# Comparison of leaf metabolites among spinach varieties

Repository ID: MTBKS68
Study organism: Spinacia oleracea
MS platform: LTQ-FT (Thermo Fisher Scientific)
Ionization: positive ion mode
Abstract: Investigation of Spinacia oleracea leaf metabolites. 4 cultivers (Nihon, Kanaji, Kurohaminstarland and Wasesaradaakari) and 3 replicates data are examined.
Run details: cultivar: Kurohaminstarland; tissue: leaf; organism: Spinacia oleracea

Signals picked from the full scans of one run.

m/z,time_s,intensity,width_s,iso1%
786.608,2367,4.4e3,14,-
541.281,2369,2.5e4,46,-
843.453,2369,1.7e4,18,-
338.341,2369,1.4e4,23,-
378.030,2371,1.7e4,15,-
738.497,2371,1.0e4,29,-
347.076,2371,7.9e3,29,-
1495.701,2372,1.4e4,86,-
236.184,2374,4.5e4,18,-
609.264,2374,1.7e4,57,-
1133.741,2374,1.2e4,19,53
638.439,2374,1.0e4,27,-
266.232,2376,3.4e4,37,-
784.634,2378,4.9e3,12,-
379.038,2380,3.5e4,76,-
376.042,2380,1.9e4,40,-
742.534,2380,7.7e3,46,-
392.795,2380,6.4e3,30,-
377.041,2382,4.3e4,32,-
672.416,2382,1.9e4,10,-
655.389,2382,1.8e4,9,-
779.541,2382,6.6e3,21,-
758.537,2382,4.1e3,24,-
142.097,2385,1.7e4,40,-
600.422,2385,1.5e4,13,-
142.098,2385,3.5e3,17,-
299.705,2387,9.0e3,12,-
610.268,2387,5.8e3,48,-
338.341,2388,2.1e4,28,-
609.299,2388,1.1e4,19,-
615.405,2388,1.1e4,13,-
784.523,2388,7.9e3,27,-
553.596,2388,7.7e3,17,-
405.209,2388,5.4e3,30,-
235.165,2388,5.3e3,21,-
439.356,2390,8.6e3,21,-
188.019,2390,8.4e3,42,-
304.643,2390,7.2e3,21,-
478.279,2390,4.8e3,10,-
394.327,2392,6.7e3,17,-
266.232,2393,2.9e4,11,-
793.400,2393,1.3e4,16,-
378.030,2393,1.2e4,27,-
551.351,2393,9.9e3,54,-
392.283,2393,5.8e3,38,-
189.018,2393,5.6e3,85,-
759.572,2395,1.8e4,227,-
608.267,2395,7.2e3,17,-
188.019,2397,7.5e3,8,-
623.276,2397,5.8e3,13,-
392.298,2397,4.5e3,11,-
753.527,2397,4.5e3,11,-
933.634,2399,1.7e4,143,-
343.266,2399,7.6e3,22,-
469.360,2399,5.7e3,19,-
932.583,2399,3.8e3,14,-
780.519,2401,6.4e3,15,-
1125.680,2401,5.5e3,17,-
766.538,2403,7.9e3,27,-
856.523,2403,5.5e3,24,-
377.041,2405,4.4e4,18,-
266.232,2405,2.8e4,11,-
411.769,2405,8.2e3,29,-
143.118,2405,6.2e3,43,-
643.586,2407,8.6e3,24,-
1118.649,2407,6.4e3,11,-
391.284,2409,6.4e3,56,-
780.538,2410,7.2e3,22,-
460.269,2412,1.5e4,12,-
520.331,2414,1.7e4,10,-
142.097,2414,1.6e4,25,-
794.235,2414,1.6e4,10,-
453.167,2414,1.1e4,8,-
520.353,2414,6.9e3,8,-
392.300,2414,4.2e3,8,-
1198.788,2415,5.4e4,10,65
1023.485,2415,4.8e4,13,72
236.184,2415,4.2e4,10,-
649.384,2415,4.0e4,13,43
934.544,2415,3.6e4,8,-
867.372,2415,3.3e4,10,48
516.295,2415,2.3e4,10,-
502.279,2415,2.2e4,12,-
553.260,2415,7.3e3,7,-
376.032,2417,2.1e4,27,-
299.149,2417,1.3e4,7,-
790.227,2417,1.1e4,10,-
790.209,2417,7.8e3,12,-
723.517,2417,6.5e3,12,-
380.042,2417,3.7e3,18,-
359.076,2420,7.0e3,29,-
382.029,2422,9.9e3,44,-
916.606,2422,8.5e3,12,-
188.019,2422,8.4e3,48,-
338.341,2424,4.3e4,16,-
236.184,2424,3.6e4,5,-
752.522,2424,1.4e4,39,-
766.537,2424,8.6e3,14,-
392.284,2424,8.2e3,136,-
266.232,2426,3.1e4,42,-
1125.682,2426,8.3e3,68,-
1123.589,2426,5.4e3,11,-
515.321,2428,5.2e4,10,22
497.311,2428,3.3e4,10,-
1139.650,2428,2.4e4,94,-
142.097,2428,1.9e4,19,-
726.359,2428,1.6e4,11,-
591.498,2428,1.4e4,15,-
612.208,2428,1.2e4,46,-
405.209,2428,4.1e3,9,-
304.645,2430,4.3e3,28,-
381.035,2432,1.3e4,11,-
540.600,2432,6.8e3,21,-
756.553,2434,1.5e4,127,-
253.086,2435,1.9e4,74,-
392.298,2435,5.3e3,17,-
541.615,2441,9.3e3,21,-
740.495,2441,5.4e3,32,-
469.353,2445,4.5e4,17,-
1123.676,2445,3.6e4,116,-
392.294,2445,1.2e4,112,-
1074.090,2445,1.1e4,33,-
392.301,2445,7.2e3,22,-
236.184,2447,3.9e4,11,-
932.631,2447,3.2e4,142,-
810.879,2447,1.6e4,66,-
753.550,2447,1.4e4,107,-
392.286,2447,7.9e3,30,-
592.501,2447,6.5e3,15,-
609.264,2449,2.1e4,69,-
376.031,2449,1.6e4,30,-
188.019,2449,8.4e3,26,-
784.524,2449,8.2e3,39,-
415.198,2450,5.3e3,22,-
236.184,2454,3.8e4,23,-
607.264,2454,1.5e4,57,-
224.185,2454,8.4e3,32,-
143.118,2454,4.4e3,9,-
520.330,2458,1.6e4,14,-
143.118,2458,7.0e3,9,-
235.183,2458,5.3e3,16,-
540.600,2459,6.3e3,43,-
188.019,2459,6.1e3,21,-
782.527,2459,3.4e3,18,-
540.926,2459,3.1e3,12,-
520.347,2461,1.9e4,10,-
260.170,2461,8.6e3,9,-
916.608,2461,6.7e3,12,-
754.555,2461,4.3e3,21,-
235.166,2461,3.9e3,18,-
266.232,2463,2.7e4,14,-
1140.654,2463,1.7e4,86,45
382.029,2463,1.1e4,38,-
758.541,2463,6.0e3,21,-
643.587,2463,4.8e3,23,-
353.268,2464,1.5e4,11,-
810.934,2464,8.2e3,58,-
327.271,2464,5.3e3,21,-
1073.837,2466,1.4e4,32,-
394.326,2466,9.8e3,12,-
280.248,2466,8.8e3,19,-
610.268,2468,5.8e3,21,-
142.097,2470,1.7e4,11,-
812.417,2470,9.3e3,21,-
810.447,2470,5.7e3,33,-
784.322,2470,4.9e3,17,-
338.334,2470,4.3e3,17,-
786.557,2472,7.5e3,100,-
1159.992,2473,3.4e4,24,34
339.345,2473,1.8e4,32,-
379.030,2473,3.3e3,12,-
1160.661,2475,2.1e4,22,-
1120.727,2475,1.4e4,67,-
742.532,2475,5.9e3,13,-
837.549,2477,1.2e4,128,-
188.019,2477,8.5e3,34,-
781.574,2477,8.2e3,16,-
818.413,2477,7.2e3,18,-
338.345,2477,6.4e3,24,-
1495.703,2478,1.1e4,20,-
551.351,2478,9.3e3,64,-
266.232,2480,2.8e4,28,-
1103.701,2480,1.0e4,39,-
934.636,2480,6.3e3,16,-
377.041,2481,4.7e4,19,-
1160.327,2481,3.2e4,33,-
1159.658,2481,2.0e4,30,-
189.018,2483,5.0e3,12,-
194.472,2486,9.8e3,12,-
391.284,2486,6.9e3,18,-
392.301,2486,6.5e3,24,-
599.409,2487,4.8e4,12,35
754.538,2487,2.6e4,97,39
291.702,2487,2.2e4,10,49
915.604,2487,1.6e4,107,-
394.340,2487,7.3e3,10,-
592.502,2487,6.8e3,20,-
291.710,2489,2.8e4,12,35
291.704,2489,2.8e4,10,39
291.712,2489,2.6e4,13,38
609.263,2489,1.9e4,26,-
784.616,2489,1.7e4,126,48
194.474,2489,1.6e4,7,-
292.212,2489,1.3e4,12,-
584.383,2489,1.1e4,7,-
236.184,2490,3.5e4,22,-
382.029,2490,1.0e4,19,-
810.433,2490,9.9e3,26,-
633.413,2490,9.7e3,13,-
757.556,2492,1.0e4,24,-
379.038,2495,3.3e4,50,-
612.207,2495,1.0e4,11,-
338.346,2496,7.8e3,16,-
380.024,2496,7.4e3,15,-
188.019,2498,7.8e3,10,-
338.336,2498,4.1e3,11,-
811.917,2499,2.2e4,29,-
253.086,2501,1.4e4,87,-
610.211,2501,5.5e3,14,-
339.340,2501,5.0e3,14,-
541.281,2502,2.1e4,35,-
843.453,2502,1.3e4,11,-
609.264,2504,1.8e4,17,-
376.031,2505,2.6e4,39,-
1495.697,2507,1.8e4,31,-
389.270,2507,1.2e4,18,-
715.485,2507,6.5e3,40,-
780.571,2508,5.4e4,26,-
781.543,2508,4.2e4,23,29
714.521,2508,1.3e4,23,-
1233.837,2508,1.1e4,9,-
377.041,2510,5.1e4,26,-
266.232,2510,2.7e4,11,-
540.598,2510,4.4e3,40,-
392.284,2511,5.0e3,15,-
811.382,2513,9.3e3,123,-
254.175,2514,2.0e4,9,-
390.278,2516,3.6e4,32,-
266.232,2516,2.9e4,12,-
339.345,2518,2.4e4,74,-
716.513,2518,2.2e4,103,-
188.019,2518,9.4e3,12,-
389.764,2518,6.1e3,6,-
610.267,2518,5.9e3,35,-
379.038,2521,3.3e4,21,13
260.186,2522,4.9e3,18,-
753.551,2524,8.7e3,23,-
142.097,2525,1.9e4,21,-
390.780,2525,1.7e4,43,-
780.612,2527,6.5e3,6,-
609.264,2528,1.7e4,21,-
188.019,2528,8.4e3,29,-
260.178,2528,6.5e3,20,-
540.931,2528,4.8e3,18,-
915.606,2530,8.1e3,12,-
715.484,2530,8.0e3,20,-
610.211,2530,7.5e3,50,-
787.595,2531,1.7e4,117,-
612.208,2531,8.2e3,26,-
752.522,2531,8.1e3,23,-
782.592,2531,6.2e3,9,-
189.018,2531,6.0e3,15,-
380.036,2533,7.5e3,14,-
781.573,2534,3.4e4,29,-
811.919,2534,2.2e4,43,-
376.030,2534,2.0e4,51,-
390.286,2536,1.1e4,27,-
357.254,2536,8.6e3,14,-
798.518,2537,8.5e3,14,-
1200.687,2539,1.1e4,17,77
380.026,2539,4.1e3,20,-
392.284,2540,9.3e3,22,-
432.756,2540,5.1e3,12,-
1103.703,2542,1.1e4,9,-
780.614,2542,5.6e3,9,-
541.281,2545,2.2e4,33,-
188.019,2545,1.3e4,36,-
236.184,2546,5.3e4,16,-
714.481,2546,2.3e4,44,37
390.285,2546,1.3e4,15,-
810.433,2546,1.1e4,48,-
394.325,2546,1.1e4,13,-
622.274,2546,1.0e4,6,-
1141.660,2546,7.7e3,7,-
266.232,2549,2.9e4,58,-
280.248,2551,4.5e3,24,-
394.319,2552,1.5e4,19,-
198.185,2552,6.2e3,10,-
390.280,2554,4.2e4,10,-
389.772,2554,1.7e4,28,-
782.578,2555,1.0e4,13,-
390.780,2558,2.3e4,28,-
389.267,2558,1.1e4,27,-
778.465,2558,8.0e3,22,-
782.498,2561,6.4e3,39,-
338.342,2564,4.2e4,24,-
780.481,2564,1.6e4,30,-
392.294,2564,1.3e4,45,-
756.554,2564,1.1e4,30,-
958.647,2564,1.1e4,57,-
781.606,2564,9.0e3,36,-
785.622,2564,7.6e3,30,-
780.450,2564,6.4e3,27,-
409.754,2566,1.6e4,62,-
389.250,2566,6.0e3,10,-
142.097,2567,1.7e4,10,-
1389.838,2569,2.0e4,15,-
188.020,2569,1.2e4,16,-
782.591,2569,6.2e3,15,-
811.921,2570,1.4e4,12,-
877.041,2570,1.1e4,10,-
480.309,2572,1.8e4,12,-
955.597,2572,1.3e4,16,-
389.271,2573,5.1e4,45,31
379.038,2573,4.2e4,63,-
786.557,2573,1.1e4,55,-
540.620,2573,9.1e3,7,-
1118.663,2573,7.7e3,13,-
714.533,2573,6.2e3,25,-
779.559,2575,4.5e4,97,-
376.042,2575,3.5e4,12,-
390.272,2575,2.8e4,157,-
390.286,2575,2.3e4,22,-
376.031,2575,2.2e4,46,-
382.029,2575,1.4e4,104,-
392.294,2575,1.4e4,74,-
1390.838,2575,1.3e4,46,-
759.573,2576,1.5e4,42,-
392.288,2576,7.4e3,7,-
878.046,2577,1.7e4,68,117
778.598,2579,6.3e3,19,-
249.206,2580,1.7e4,51,-
1279.208,2580,1.5e4,13,-
1103.704,2580,7.8e3,6,-
390.251,2580,7.1e3,19,-
613.493,2582,1.8e4,16,-
142.097,2582,1.8e4,18,-
782.578,2582,1.3e4,33,-
877.038,2582,1.2e4,9,-
954.521,2582,6.5e3,24,-
389.765,2583,9.1e3,69,-
260.178,2583,8.2e3,52,-
389.271,2585,4.3e4,19,-
488.773,2585,2.4e4,56,-
714.521,2585,1.5e4,25,52
260.189,2585,1.2e4,50,-
775.556,2585,1.0e4,28,-
780.453,2586,9.3e3,44,-
390.780,2588,2.8e4,30,-
780.463,2588,1.4e4,61,-
776.505,2588,6.5e3,22,-
778.477,2589,4.0e4,61,46
778.569,2589,3.8e4,83,-
488.271,2589,3.1e4,31,-
781.496,2589,3.0e4,55,-
781.589,2589,2.6e4,77,-
609.265,2589,1.9e4,170,-
780.603,2589,1.9e4,77,-
1387.818,2589,1.9e4,43,-
541.281,2589,1.7e4,33,-
389.772,2589,1.6e4,9,-
784.522,2589,1.6e4,31,-
607.266,2589,1.3e4,33,-
266.233,2591,2.3e4,16,-
376.031,2591,2.3e4,33,-
975.546,2591,1.7e4,76,46
937.543,2591,1.4e4,39,-
390.780,2592,2.4e4,25,42
785.553,2592,2.3e4,483,-
1389.832,2592,2.3e4,80,-
968.632,2592,1.4e4,10,-
306.742,2592,1.1e4,18,-
779.453,2592,6.2e3,12,-
390.268,2594,4.3e4,157,42
389.260,2594,2.6e4,115,55
1133.742,2594,1.3e4,103,-
655.513,2594,1.2e4,21,-
806.570,2594,8.6e3,6,-
389.250,2594,6.0e3,25,-
955.666,2594,5.5e3,10,-
249.206,2595,1.1e4,31,-
389.271,2597,4.1e4,33,41
390.286,2597,2.5e4,39,-
777.543,2597,2.2e4,65,-
787.596,2597,1.7e4,77,-
378.029,2597,1.7e4,64,-
338.342,2597,1.6e4,30,-
956.564,2597,1.6e4,19,-
188.019,2597,1.3e4,28,-
394.327,2597,1.1e4,28,-
260.186,2597,1.1e4,61,-
757.526,2597,1.1e4,10,-
376.042,2598,3.3e4,15,-
613.466,2598,2.3e4,65,-
142.097,2598,1.5e4,10,-
775.502,2598,1.2e4,40,-
1119.726,2600,4.4e4,222,35
1386.814,2600,2.0e4,79,-
1103.702,2600,1.5e4,12,-
259.512,2600,7.0e3,18,-
